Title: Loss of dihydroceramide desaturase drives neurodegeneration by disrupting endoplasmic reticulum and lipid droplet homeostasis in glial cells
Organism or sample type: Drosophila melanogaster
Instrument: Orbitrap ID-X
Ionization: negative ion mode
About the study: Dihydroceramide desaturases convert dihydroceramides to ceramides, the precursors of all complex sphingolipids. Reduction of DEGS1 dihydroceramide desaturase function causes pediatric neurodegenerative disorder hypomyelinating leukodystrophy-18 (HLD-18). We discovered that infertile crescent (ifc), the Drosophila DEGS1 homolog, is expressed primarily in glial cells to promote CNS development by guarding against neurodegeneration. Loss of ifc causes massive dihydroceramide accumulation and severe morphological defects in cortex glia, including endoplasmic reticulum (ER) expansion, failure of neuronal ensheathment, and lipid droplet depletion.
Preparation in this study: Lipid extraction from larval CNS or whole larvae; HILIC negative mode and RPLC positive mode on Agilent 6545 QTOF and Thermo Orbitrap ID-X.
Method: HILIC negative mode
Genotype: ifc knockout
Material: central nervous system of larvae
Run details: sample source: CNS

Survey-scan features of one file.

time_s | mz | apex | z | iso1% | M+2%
780 | 127.897 | 2.1e3 | - | - | -
782 | 117.019 | 4.6e3 | - | - | -
782 | 100.040 | 4.1e3 | - | - | -
782 | 110.025 | 3.7e3 | - | - | -
782 | 214.833 | 2.6e3 | - | - | -
782 | 99.926 | 2.1e3 | - | - | -
782 | 614.814 | 1.9e3 | - | - | -
783 | 144.020 | 3.6e3 | - | - | -
783 | 86.025 | 3.1e3 | - | - | -
783 | 122.025 | 2.8e3 | - | - | -
783 | 283.259 | 2.8e3 | - | - | -
783 | 194.869 | 2.5e3 | - | - | -
783 | 217.021 | 2.2e3 | - | - | -
783 | 146.036 | 1.9e3 | - | - | -
785 | 112.052 | 6.8e3 | - | - | -
785 | 125.900 | 6.0e3 | - | - | -
785 | 130.041 | 5.0e3 | - | - | -
785 | 88.004 | 4.7e3 | - | - | -
785 | 173.495 | 4.4e3 | - | - | -
785 | 124.040 | 4.3e3 | - | - | -
785 | 130.051 | 4.2e3 | - | - | -
785 | 88.988 | 3.8e3 | - | - | -
785 | 125.036 | 3.8e3 | - | - | -
785 | 181.052 | 3.7e3 | - | - | -
785 | 111.056 | 3.6e3 | - | - | -
785 | 167.036 | 2.8e3 | - | - | -
785 | 144.057 | 2.7e3 | - | - | -
785 | 127.015 | 2.5e3 | - | - | -
785 | 143.035 | 2.4e3 | - | - | -
785 | 153.030 | 2.0e3 | - | - | -
787 | 113.036 | 2.0e4 | 1 | 6 | -
787 | 68.014 | 1.7e4 | - | - | -
787 | 94.993 | 1.1e4 | - | - | -
787 | 157.052 | 1.1e4 | - | - | -
787 | 80.965 | 8.5e3 | - | - | -
787 | 114.936 | 6.6e3 | - | - | -
787 | 114.056 | 6.2e3 | - | - | -
787 | 78.959 | 5.8e3 | - | - | -
787 | 111.020 | 5.8e3 | - | - | -
787 | 107.934 | 4.8e3 | - | - | -
787 | 96.009 | 4.7e3 | - | - | -
787 | 94.030 | 4.2e3 | - | - | -
787 | 112.040 | 3.4e3 | - | - | -
787 | 98.967 | 3.4e3 | - | - | -
787 | 158.036 | 3.2e3 | - | - | -
787 | 105.046 | 3.1e3 | - | - | -
787 | 141.030 | 3.1e3 | - | - | -
787 | 115.051 | 3.1e3 | - | - | -
787 | 81.046 | 2.9e3 | - | - | -
787 | 123.056 | 2.9e3 | - | - | -
787 | 151.051 | 2.7e3 | - | - | -
787 | 131.035 | 2.6e3 | - | - | -
787 | 196.867 | 2.5e3 | - | - | -
787 | 73.029 | 2.3e3 | - | - | -
787 | 150.056 | 2.3e3 | - | - | -
787 | 212.912 | 2.2e3 | - | - | -
787 | 118.009 | 2.0e3 | - | - | -
787 | 147.030 | 2.0e3 | - | - | -
789 | 76.970 | 3.9e3 | - | - | -
789 | 107.050 | 3.0e3 | - | - | -
789 | 160.025 | 2.1e3 | - | - | -
789 | 108.045 | 2.1e3 | - | - | -
791 | 74.025 | 2.5e4 | - | - | -
791 | 166.957 | 4.9e3 | - | - | -
791 | 176.961 | 3.7e3 | - | - | -
791 | 175.960 | 3.5e3 | - | - | -
791 | 85.029 | 3.3e3 | - | - | -
791 | 154.942 | 2.9e3 | - | - | -
791 | 155.046 | 2.9e3 | - | - | -
791 | 135.056 | 2.3e3 | - | - | -
791 | 127.015 | 2.1e3 | - | - | -
793 | 82.030 | 1.5e4 | - | - | -
793 | 107.025 | 5.2e3 | - | - | -
793 | 164.072 | 3.6e3 | - | - | -
793 | 162.031 | 3.0e3 | - | - | -
795 | 102.056 | 4.3e3 | - | - | -
795 | 125.036 | 3.7e3 | - | - | -
795 | 88.988 | 3.0e3 | - | - | -
795 | 122.025 | 2.4e3 | - | - | -
795 | 146.025 | 2.1e3 | - | - | -
797 | 116.928 | 1.6e4 | - | - | -
797 | 194.906 | 5.1e3 | - | - | -
797 | 158.036 | 2.8e3 | - | - | -
797 | 327.840 | 2.6e3 | - | - | -
797 | 150.989 | 2.4e3 | - | - | -
797 | 101.036 | 2.2e3 | - | - | -
797 | 143.108 | 2.1e3 | - | - | -
797 | 416.855 | 1.8e3 | - | - | -
799 | 130.051 | 4.2e3 | - | - | -
799 | 124.040 | 4.1e3 | - | - | -
799 | 137.035 | 4.1e3 | - | - | -
799 | 93.035 | 2.4e3 | - | - | -
801 | 91.030 | 2.0e4 | - | - | -
801 | 94.993 | 1.3e4 | - | - | -
801 | 75.009 | 4.4e3 | - | - | -
801 | 157.123 | 4.3e3 | - | - | -
801 | 112.040 | 3.2e3 | - | - | -
801 | 103.015 | 3.0e3 | - | - | -
801 | 157.949 | 2.4e3 | - | - | -
801 | 196.867 | 2.0e3 | - | - | -
